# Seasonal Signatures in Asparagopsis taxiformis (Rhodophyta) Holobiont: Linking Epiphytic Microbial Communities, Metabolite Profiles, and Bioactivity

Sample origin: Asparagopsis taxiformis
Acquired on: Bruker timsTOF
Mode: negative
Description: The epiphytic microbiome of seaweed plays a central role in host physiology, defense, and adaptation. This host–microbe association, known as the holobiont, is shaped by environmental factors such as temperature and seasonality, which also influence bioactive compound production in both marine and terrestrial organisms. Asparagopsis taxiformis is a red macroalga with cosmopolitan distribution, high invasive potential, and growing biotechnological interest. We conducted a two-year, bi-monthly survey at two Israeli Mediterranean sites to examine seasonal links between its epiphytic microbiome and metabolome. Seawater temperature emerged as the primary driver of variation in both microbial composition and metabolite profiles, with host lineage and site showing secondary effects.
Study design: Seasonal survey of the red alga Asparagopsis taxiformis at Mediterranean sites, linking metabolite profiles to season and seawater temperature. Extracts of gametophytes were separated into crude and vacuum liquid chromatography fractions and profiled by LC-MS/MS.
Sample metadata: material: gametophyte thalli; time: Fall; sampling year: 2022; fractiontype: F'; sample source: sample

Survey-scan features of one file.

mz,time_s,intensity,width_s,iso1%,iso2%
324.7278,131,2.2e3,38,-,-
162.8412,135,4.1e3,39,-,-
356.7186,136,2.5e3,36,-,-
444.6440,137,1.4e3,10,-,-
398.7105,140,1.3e3,20,-,-
356.8273,140,1.2e3,6,-,-
264.9260,141,1.4e3,9,-,-
310.8388,143,1.6e3,27,-,-
348.7367,143,1.4e3,12,-,-
120.9111,146,1.2e3,9,-,-
176.9363,152,2.3e3,157,-,-
388.8342,152,1.5e3,25,-,-
296.7422,153,3.1e3,146,-,-
206.9503,153,1.2e3,16,-,-
120.9112,165,1.6e3,15,-,-
118.9130,170,1.5e3,11,-,-
248.8244,172,1.2e3,12,-,-
116.9507,175,1.2e3,6,-,-
254.7499,186,5.3e3,138,-,-
118.9128,196,1.5e3,20,-,-
156.9434,197,2.2e3,257,-,-
294.7440,202,2.7e3,133,-,-
226.8310,202,1.5e3,11,-,-
358.8253,205,3.6e3,35,-,-
264.9265,205,1.3e3,16,-,-
400.8173,208,2.8e3,36,-,-
356.8274,209,3.8e3,40,-,-
402.8151,212,2.8e3,45,-,-
116.9507,214,1.7e3,44,-,-
372.6731,221,2.7e3,100,-,-
398.6697,223,2.4e3,78,-,-
246.9269,224,5.2e3,21,-,-
374.6711,228,2.2e3,95,-,-
444.6580,230,2.0e3,76,-,-
370.6753,230,2.0e3,91,-,-
276.8190,233,5.2e3,30,-,-
402.6660,233,2.4e3,98,-,-
294.8442,233,1.7e3,37,-,-
400.8546,236,1.2e3,14,-,-
272.8233,237,4.7e3,26,-,-
400.6681,238,3.2e3,97,-,-
434.8439,239,1.2e3,13,-,-
140.9786,240,1.1e3,12,-,-
394.8513,242,2.2e3,169,-,-
402.8499,242,1.4e3,31,-,-
292.8465,245,1.3e3,22,-,-
288.8876,246,1.8e3,144,-,-
416.6806,246,1.3e3,27,-,-
116.9509,247,1.3e3,8,-,-
418.6786,248,2.2e3,58,-,-
420.6768,250,1.9e3,40,-,-
466.6649,254,5.5e3,35,-,-
464.6669,254,4.8e3,34,-,-
468.6625,255,1.8e3,37,-,-
276.9375,255,1.8e3,10,-,-
116.9506,255,1.2e3,11,-,-
222.9153,257,4.2e3,226,-,-
420.1879,257,3.2e3,7,-,-
462.6688,257,1.8e3,34,-,-
312.8217,257,1.3e3,27,-,-
178.8448,257,1.3e3,9,-,-
138.0563,261,1.1e3,7,-,-
464.7651,262,1.8e3,13,-,-
466.7641,262,1.7e3,16,-,-
570.6842,264,3.0e3,11,-,-
566.6884,264,3.0e3,12,-,-
568.6853,265,4.5e3,11,-,-
328.8799,271,2.8e3,167,-,-
322.7577,274,2.9e3,21,-,-
320.7598,274,2.6e3,18,-,-
600.5622,275,3.1e3,6,-,-
598.5646,275,3.0e3,6,-,-
596.5679,275,2.2e3,5,-,-
398.7563,275,2.1e3,32,-,-
602.5601,275,1.5e3,4,-,-
141.0174,276,3.1e3,186,-,-
442.6603,276,2.1e3,75,-,-
680.4880,276,2.0e3,4,-,-
478.7619,276,1.5e3,10,-,-
400.7533,276,1.2e3,4,-,-
482.7589,277,4.0e3,15,-,-
480.7606,277,3.9e3,15,-,-
440.6629,277,2.8e3,21,-,-
396.7576,277,1.4e3,15,-,-
438.6653,278,2.3e3,18,-,-
484.7566,278,1.7e3,9,-,-
476.6637,278,1.4e3,5,-,-
144.0457,279,2.4e3,14,-,-
378.7475,279,2.2e3,16,-,-
376.7495,279,1.3e3,10,-,-
336.7546,280,3.8e3,29,-,-
368.7455,280,3.5e3,17,-,-
340.7507,280,2.1e3,92,-,-
338.7528,281,4.8e3,24,-,-
290.7670,281,2.1e3,24,-,-
296.7608,281,1.8e3,16,-,-
380.7449,281,1.8e3,14,-,-
284.7423,283,5.5e3,18,-,-
292.7647,283,5.3e3,20,-,-
294.7628,283,5.2e3,22,-,-
288.7381,283,5.0e3,17,-,-
362.7512,283,3.2e3,25,-,-
486.6683,283,1.8e3,5,-,-
362.7345,283,1.8e3,14,-,-
490.6469,283,1.6e3,16,-,-
334.7570,283,1.5e3,16,-,-
304.8316,284,3.4e3,15,-,-
346.8428,284,3.3e3,16,-,-
420.6596,284,3.0e3,22,-,-
418.6617,284,2.9e3,20,-,-
306.8295,284,2.6e3,11,-,-
100.9859,284,1.4e3,25,-,-
484.6702,284,1.4e3,4,-,-
392.7629,285,4.6e3,8,-,-
446.6562,285,2.1e3,69,-,-
344.8445,285,2.1e3,14,-,-
448.6545,285,2.1e3,20,-,-
302.8339,285,1.6e3,6,-,-
120.0215,285,1.5e3,4,-,-
492.6448,285,1.5e3,12,-,-
348.8402,285,1.5e3,11,-,-
390.7652,286,5.1e3,8,-,-
432.7569,286,4.3e3,11,-,-
438.7512,286,4.0e3,10,-,-
494.7583,286,2.8e3,12,-,-
248.9233,286,2.2e3,25,-,-
394.7596,286,1.9e3,27,-,-
388.7672,286,1.7e3,7,-,-
496.7571,286,1.5e3,15,-,-
260.8421,286,1.5e3,7,-,-
280.8282,287,3.1e3,10,-,-
492.7608,287,2.6e3,10,-,-
282.8267,287,2.2e3,14,-,-
454.7462,287,1.6e3,4,-,-
278.8306,287,1.5e3,8,-,-
354.8286,287,1.3e3,6,-,-
124.9881,288,2.3e3,19,-,-
258.8438,288,2.1e3,16,-,-
244.8284,288,1.8e3,18,-,-
552.6495,288,1.8e3,4,-,-
332.7278,288,1.5e3,24,-,-
334.7265,288,1.5e3,13,-,-
242.1766,289,4.7e3,8,-,-
614.5823,289,1.6e3,7,-,-
256.8461,289,1.3e3,7,-,-
318.8475,290,1.3e3,5,-,-
182.9894,292,1.3e3,28,-,-
426.7510,293,5.5e3,15,-,-
428.7487,293,3.5e3,19,-,-
662.5694,293,1.4e3,5,-,-
424.7532,295,3.0e3,19,-,-
288.8876,295,1.3e3,17,-,-
660.5716,295,1.3e3,5,-,-
342.9016,296,1.9e3,9,-,-
142.9987,296,1.5e3,13,-,-
162.9603,296,1.5e3,21,-,-
467.6737,297,2.4e3,8,-,-
332.7204,297,2.1e3,40,-,-
396.7571,297,1.7e3,8,-,-
659.5853,300,3.0e3,10,-,-
661.5832,300,2.9e3,10,-,-
392.7444,300,2.1e3,9,-,-
298.8214,300,1.4e3,8,-,-
313.8498,300,1.4e3,39,-,-
390.7464,300,1.4e3,6,-,-
268.8280,300,1.4e3,15,-,-
244.9065,300,1.1e3,7,-,-
314.8158,300,1.1e3,7,-,-
394.7431,301,1.8e3,4,-,-
144.9649,301,1.7e3,85,-,-
178.0513,301,1.7e3,6,-,-
644.5576,301,1.6e3,10,-,-
292.8461,302,1.6e3,128,-,-
642.5590,302,1.5e3,9,-,-
181.1348,303,3.0e3,9,-,-
512.7491,303,1.5e3,5,-,-
428.8218,303,1.4e3,6,-,-
269.1035,304,3.3e3,34,-,-
562.5993,304,3.0e3,10,-,-
514.7453,304,2.3e3,10,-,-
516.7428,304,2.3e3,7,-,-
116.8934,304,1.7e3,23,-,-
564.6471,304,1.5e3,9,-,-
354.8115,304,1.1e3,6,-,-
564.5975,305,2.8e3,12,-,-
476.7653,305,2.6e3,9,-,-
470.7721,305,2.3e3,10,-,-
707.5711,305,2.0e3,8,-,-
299.0449,305,1.5e3,21,-,-
694.5072,307,5.4e3,9,-,-
688.5132,307,2.7e3,9,-,-
696.5047,307,2.4e3,8,-,-
460.6348,307,2.3e3,5,-,-
563.5957,307,1.9e3,7,-,-
438.7469,307,1.2e3,6,-,-
690.5451,308,2.8e3,13,-,-
565.5925,308,1.8e3,8,-,-
352.8498,308,1.5e3,15,-,-
506.6607,309,3.1e3,10,-,-
504.6628,309,2.9e3,7,-,-
